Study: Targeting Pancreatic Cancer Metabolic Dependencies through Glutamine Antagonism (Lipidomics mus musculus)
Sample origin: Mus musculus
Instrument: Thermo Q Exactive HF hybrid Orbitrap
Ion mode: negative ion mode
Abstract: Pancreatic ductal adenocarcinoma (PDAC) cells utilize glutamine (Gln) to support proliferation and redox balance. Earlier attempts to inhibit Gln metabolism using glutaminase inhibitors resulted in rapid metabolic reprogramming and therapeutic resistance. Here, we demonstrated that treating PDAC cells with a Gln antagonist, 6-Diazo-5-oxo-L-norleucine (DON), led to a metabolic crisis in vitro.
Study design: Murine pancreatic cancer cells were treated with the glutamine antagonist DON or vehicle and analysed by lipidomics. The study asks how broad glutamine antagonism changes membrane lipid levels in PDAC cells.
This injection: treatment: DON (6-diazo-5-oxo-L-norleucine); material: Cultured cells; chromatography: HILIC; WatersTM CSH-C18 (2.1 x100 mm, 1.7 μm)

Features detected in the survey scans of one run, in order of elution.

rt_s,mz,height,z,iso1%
856,738.5447,1.0e5,1,60
856,351.2513,7.1e4,-,-
858,774.5445,9.1e5,1,53
858,870.6229,4.5e5,1,50
858,750.5443,4.0e5,1,50
858,852.6123,2.8e5,1,44
858,816.5763,1.8e5,1,51
858,714.5446,1.3e5,1,42
858,856.5473,1.1e5,1,39
859,778.5967,2.3e6,1,46
859,574.4969,1.5e6,1,38
859,724.5287,6.3e5,1,49
859,832.6076,5.4e5,1,45
859,828.6125,5.2e5,1,59
859,764.5811,2.9e5,1,41
859,858.6230,2.6e5,1,52
859,860.5999,2.2e5,1,49
859,846.5835,1.1e5,1,47
859,754.5536,9.0e4,1,42
859,814.5967,8.6e4,1,49
860,601.5159,2.9e6,1,36
860,598.5415,2.4e6,1,40
860,584.5257,9.4e5,1,40
860,538.5199,4.3e5,-,-
860,630.5311,1.1e5,-,-
860,614.5361,9.4e4,-,-
864,804.6125,1.3e7,1,49
864,790.5970,1.3e6,1,49
864,886.6154,1.0e6,1,55
864,807.5869,4.6e5,1,47
864,780.5682,4.3e5,1,49
864,872.5998,3.6e5,1,51
864,730.5757,1.8e5,1,38
864,968.6187,1.4e5,1,58
864,889.5906,1.1e5,1,35
864,862.5711,1.1e5,1,49
864,954.6027,9.9e4,1,59
865,752.5602,9.2e5,1,53
865,776.5603,5.7e5,1,49
867,830.6282,3.9e6,1,50
